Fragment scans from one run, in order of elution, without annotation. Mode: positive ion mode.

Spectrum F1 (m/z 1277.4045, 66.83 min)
strong (>30%): 1199.9027 1200.6125
medium (5-30%): 341.0169 355.0551 372.2442 471.2985 682.1663 904.4583 978.4419 1122.9462 1214.0756 1219.0591 1242.5389 1259.3986
weak (<5%): 1071.0626

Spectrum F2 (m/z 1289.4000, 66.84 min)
strong (>30%): 735.4567 938.2213 939.6265 1165.9403 1271.2625 1274.7783
medium (5-30%): 311.0855 655.6621 784.6996 929.1129 1016.2194 1033.8260 1086.7196 1099.2241 1144.7562 1190.3553 1229.1346 1272.2388
weak (<5%): 629.3126

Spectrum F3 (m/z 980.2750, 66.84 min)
strong (>30%): 149.0447 221.0839 225.0426 239.0945 281.0509 285.0092 299.0614 341.0177 355.0693 359.0281 415.0364
medium (5-30%): 147.0657 167.0553 207.0324 266.9986 326.9648 344.9761 400.9847 418.9944 429.0882 475.0027
weak (<5%): 209.0105 223.0638 227.0212 283.0288 295.1019 324.9866 460.9554 489.0521 503.1071

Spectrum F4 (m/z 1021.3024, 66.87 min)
strong (>30%): 273.2665 591.5945 613.7039 641.6526 693.6027 747.6064 831.8734 839.6866 936.6827 945.8363 960.1335
medium (5-30%): 665.6998 708.7240 881.9806 963.5657 989.4949

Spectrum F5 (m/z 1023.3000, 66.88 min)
strong (>30%): 714.6832 736.5555 800.5439 809.0093 882.0209 935.9159 1005.0464
medium (5-30%): 643.5712 654.9509 725.5802 1006.7729

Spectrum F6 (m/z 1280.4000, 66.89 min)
strong (>30%): 1203.3419
medium (5-30%): 535.9858 827.9082 832.4374 864.0525 957.3955 1008.1166 1029.0117 1078.1006 1166.0370 1262.4673

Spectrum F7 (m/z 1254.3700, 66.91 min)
strong (>30%): 1205.3475
medium (5-30%): 1204.5219
weak (<5%): 981.2767 1203.2441

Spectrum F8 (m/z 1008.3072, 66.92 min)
strong (>30%): 429.0510 503.2077 962.9462 990.1136
medium (5-30%): 264.9473 281.0310 341.1558 355.1099 424.3717 473.3726 490.5571 522.6199 571.4298 578.7657 580.0002 609.4222 611.3560 635.9158 685.0064 703.7935 811.9526 817.7190 821.6917 871.9408 885.8566 900.6959 910.1062 919.0380 921.0709 923.7062 946.7861 954.8639 963.6498 972.1479 976.9362 992.6427

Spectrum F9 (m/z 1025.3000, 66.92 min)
strong (>30%): 754.6915 765.5779 836.0454 838.0598 863.8903 992.0997 1007.0986 1008.0248
medium (5-30%): 325.2452 327.0728 356.3826 579.6552 627.6646 708.8597 750.6158 768.5874 793.7565 881.0461 882.6124 965.7025 967.8199 982.0499
weak (<5%): 983.0028

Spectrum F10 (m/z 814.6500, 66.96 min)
strong (>30%): 184.0008 493.4441 797.7069
medium (5-30%): 184.9662 467.5108 515.4470 517.4261 521.4702 541.4424 543.4442 547.4968 571.5775 573.5097 575.5301 597.5256 599.5699 601.5756 625.5698 629.5988 673.7300 779.5945 795.7277 796.7228
weak (<5%): 287.1842 491.5754 519.4936 535.3978 545.5746 549.4957 569.5475 754.6398 755.7048 756.5769

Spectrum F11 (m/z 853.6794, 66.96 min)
strong (>30%): 184.0730
medium (5-30%): 120.9661 162.9547 164.0084 494.6755 670.6044 690.6474 712.6257 794.5767
weak (<5%): 103.9067 103.9128 120.0073 188.0782 375.0703 532.3428 608.9606 611.0279

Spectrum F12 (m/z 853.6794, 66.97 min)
strong (>30%): 712.6898 794.7278
medium (5-30%): 711.7670 810.6426 835.7412 836.7743
weak (<5%): 184.0259 565.7986 580.5102 597.4009 670.6704 793.7274 795.5833 821.7549

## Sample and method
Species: Mus musculus
MS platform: LTQ Orbitrap Velos
Study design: Mouse lungs were collected after infection with wild-type H7N9 influenza virus, mutant H7N9 viruses or mock inoculum. Lipidomics was measured at 1, 2, 4 and 7 days post infection to follow the host lipid response over time.
Run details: material: lung; time: 2 days; method: lipidomics LC-MS/MS positive mode, LTQ Orbitrap Velos
Dataset: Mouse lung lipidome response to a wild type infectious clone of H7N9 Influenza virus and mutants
